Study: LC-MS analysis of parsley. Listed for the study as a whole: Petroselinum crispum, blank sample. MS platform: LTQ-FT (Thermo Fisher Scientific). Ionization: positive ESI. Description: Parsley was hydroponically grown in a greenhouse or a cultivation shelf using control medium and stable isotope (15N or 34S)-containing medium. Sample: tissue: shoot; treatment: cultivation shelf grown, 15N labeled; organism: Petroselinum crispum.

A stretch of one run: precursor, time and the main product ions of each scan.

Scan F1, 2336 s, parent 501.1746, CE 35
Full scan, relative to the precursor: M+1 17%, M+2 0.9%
m/z          height
-------------------------
483.3049     100
465.3069     11
381.0946     35
377.3317     17
351.1959     10
339.2296     11
337.2565     25
325.1489     11
321.0026     7
309.1091     16
289.2813     13
204.9440     12
163.0850     20
145.0179     18

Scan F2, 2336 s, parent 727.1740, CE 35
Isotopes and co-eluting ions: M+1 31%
m/z          height
-------------------------
709.4164     6
566.1763     6
565.1257     51
547.2443     7
480.1951     8
479.1103     99
461.3549     4
359.2308     6
318.2033     9
317.0861     100

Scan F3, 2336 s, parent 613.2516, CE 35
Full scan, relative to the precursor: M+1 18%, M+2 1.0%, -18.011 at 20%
m/z          height
-------------------------
603.7653     8
595.3448     100
594.7364     38
581.4335     9
576.4228     10
560.3444     9
539.2920     12
523.3229     8
463.4031     8
451.0999     30
421.8474     11
401.2589     8
275.1379     13
257.1135     8

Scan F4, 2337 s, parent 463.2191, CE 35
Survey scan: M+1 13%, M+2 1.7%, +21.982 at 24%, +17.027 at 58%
m/z          height
-------------------------
445.3136     6
419.2840     100
307.2194     3
301.1639     62

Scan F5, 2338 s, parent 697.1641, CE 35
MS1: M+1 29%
m/z          height
-------------------------
679.3679     15
678.3576     10
669.3521     2
565.2156     33
535.1695     100
521.2109     5
517.0621     4
449.2268     36
430.7181     4
329.2182     3
317.1879     9
287.1536     77

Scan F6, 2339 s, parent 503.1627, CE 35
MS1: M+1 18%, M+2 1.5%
m/z          height
-------------------------
485.2695     2
484.1795     3
311.0914     100
310.2445     7
181.0510     6

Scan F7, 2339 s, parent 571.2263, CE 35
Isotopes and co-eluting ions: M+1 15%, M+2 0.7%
m/z          height
-------------------------
553.2717     59
552.2049     33
540.1682     14
529.5897     16
527.2102     59
439.2524     16
424.9694     55
407.0464     40
395.1666     100
389.0848     19
377.0254     44
351.1665     32
248.9169     23
231.0183     35

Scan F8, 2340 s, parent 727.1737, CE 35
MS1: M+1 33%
m/z          height
-------------------------
709.3574     5
708.4667     3
565.1073     95
547.2835     2
479.1857     79
461.2895     3
359.2174     6
317.1808     100

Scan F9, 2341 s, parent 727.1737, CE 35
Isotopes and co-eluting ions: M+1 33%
m/z          height
-------------------------
710.3862     3
709.2620     11
566.2685     7
565.1690     99
547.2242     8
521.2126     3
480.2278     7
479.1538     89
461.4778     5
359.1580     10
318.2343     9
317.1349     100
302.1419     4

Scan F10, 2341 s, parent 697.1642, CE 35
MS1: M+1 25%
m/z          height
-------------------------
679.4009     16
678.3026     8
661.3252     6
616.3675     4
565.2480     45
535.1928     100
521.3879     10
503.2555     6
477.4387     5
449.1528     57
359.2613     5
329.2583     4
317.1817     22
287.1442     76

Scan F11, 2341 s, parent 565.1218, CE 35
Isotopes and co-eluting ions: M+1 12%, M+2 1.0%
m/z          height
-------------------------
547.2919     2
479.2106     15
317.0678     100

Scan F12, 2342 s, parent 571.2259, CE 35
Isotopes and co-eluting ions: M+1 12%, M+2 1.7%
m/z          height
-------------------------
553.1854     58
552.3337     24
535.2576     13
529.9726     11
527.2793     53
485.2989     13
424.8843     40
406.8141     36
395.0837     100
389.1966     11
377.1208     44
351.2035     21
248.9919     10
230.9781     16

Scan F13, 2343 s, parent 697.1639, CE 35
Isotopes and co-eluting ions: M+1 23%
m/z          height
-------------------------
679.2227     28
678.2480     12
661.1241     4
652.3666     5
631.3398     4
565.1592     55
535.1218     100
521.3696     10
449.1436     55
431.1110     5
341.3591     6
317.1929     31
311.2973     3
287.1927     100

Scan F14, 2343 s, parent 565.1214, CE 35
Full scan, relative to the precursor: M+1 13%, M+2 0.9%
m/z          height
-------------------------
547.2902     3
479.1620     14
317.0925     100

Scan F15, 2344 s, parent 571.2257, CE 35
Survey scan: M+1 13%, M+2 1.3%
m/z          height
-------------------------
553.2390     72
552.3096     40
535.0502     11
527.2036     48
507.0303     12
485.1179     11
424.9665     39
407.2048     15
406.4691     17
395.0511     100
377.0604     48
351.2513     11
248.9628     16
230.9592     26

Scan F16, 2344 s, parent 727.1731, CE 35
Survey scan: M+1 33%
m/z          height
-------------------------
711.3758     32
697.2625     12
693.4124     14
684.2394     13
589.5458     12
567.2101     43
566.1778     63
565.4544     56
481.1522     12
480.2916     77
479.2195     45
319.2221     20
318.1869     85
317.0972     100

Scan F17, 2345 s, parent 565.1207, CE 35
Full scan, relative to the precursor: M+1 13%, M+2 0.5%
m/z          height
-------------------------
547.1904     3
479.0996     13
317.1048     100

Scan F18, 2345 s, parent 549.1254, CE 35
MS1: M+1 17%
m/z          height
-------------------------
505.1800     5
463.2362     2
301.1064     100

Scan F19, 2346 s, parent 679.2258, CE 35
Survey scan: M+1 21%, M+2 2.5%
m/z          height
-------------------------
661.2562     36
660.1924     13
635.1964     8
624.6159     9
574.3776     14
517.2552     20
361.1192     25
340.9902     31
323.1877     97
318.9942     7
311.2154     100
291.0492     12
263.0467     64
251.0758     9

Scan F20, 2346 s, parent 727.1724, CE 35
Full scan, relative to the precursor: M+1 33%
m/z          height
-------------------------
711.3120     54
710.1498     18
693.4205     12
692.3618     11
607.3027     23
567.1602     54
566.0939     100
565.2828     48
521.9433     7
481.1670     15
480.0110     52
419.2892     9
318.1838     59
317.1166     81

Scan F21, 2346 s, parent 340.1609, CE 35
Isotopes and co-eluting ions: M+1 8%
m/z          height
-------------------------
322.7320     38
321.1483     3
248.8580     100
231.0282     6
145.0123     3

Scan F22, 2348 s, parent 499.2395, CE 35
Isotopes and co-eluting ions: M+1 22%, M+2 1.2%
m/z          height
-------------------------
481.2973     100
463.0253     24
437.2577     5
426.3040     9
425.3893     7
423.4633     6
411.3501     7
403.2823     9
353.1465     11
338.9037     6
314.9483     17
307.3576     8
297.1100     11
205.1287     7

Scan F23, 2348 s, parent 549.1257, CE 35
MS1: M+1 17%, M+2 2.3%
m/z          height
-------------------------
505.1397     5
301.1277     100

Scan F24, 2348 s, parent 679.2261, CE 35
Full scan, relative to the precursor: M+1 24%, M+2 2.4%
m/z          height
-------------------------
661.1442     45
660.0738     7
574.3792     14
556.1775     6
361.1061     15
341.1205     23
323.2494     100
311.1927     81
291.2456     17
279.2157     22
263.0465     42
251.1438     8
248.2183     7
220.1075     6

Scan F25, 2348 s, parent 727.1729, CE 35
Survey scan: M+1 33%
m/z          height
-------------------------
711.2421     36
710.1943     27
607.4131     6
567.2490     37
566.0971     100
565.2466     67
548.3972     7
481.2971     15
480.1492     53
479.1135     22
419.1392     7
319.1815     11
318.2127     56
317.1562     57

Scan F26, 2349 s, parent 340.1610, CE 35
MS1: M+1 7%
m/z          height
-------------------------
322.6889     47
321.9347     3
321.2260     6
266.1070     2
249.0551     100
230.9576     5
207.0923     2

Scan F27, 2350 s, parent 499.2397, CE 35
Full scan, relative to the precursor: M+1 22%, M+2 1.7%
m/z          height
-------------------------
482.4438     14
481.1437     100
463.3376     27
455.1753     23
439.4904     12
413.4960     9
349.2937     9
319.3355     14
314.8711     9
289.0952     10
276.9014     9
251.3034     10
189.2442     8
149.0779     8

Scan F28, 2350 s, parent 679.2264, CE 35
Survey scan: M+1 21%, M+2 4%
m/z          height
-------------------------
661.3482     24
660.3793     18
635.3792     7
574.3813     24
556.8753     10
517.5423     15
361.1526     16
347.2140     9
341.0894     25
323.2160     100
311.1545     83
291.2391     18
279.1151     10
263.2949     22

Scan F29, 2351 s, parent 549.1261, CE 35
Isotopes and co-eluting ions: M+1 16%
m/z          height
-------------------------
505.1736     6
463.1829     3
301.1104     100

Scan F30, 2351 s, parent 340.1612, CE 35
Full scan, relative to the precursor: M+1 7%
m/z          height
-------------------------
322.9321     25
322.2087     16
321.0737     6
248.9870     100
230.9568     7
207.0944     2
144.9219     2
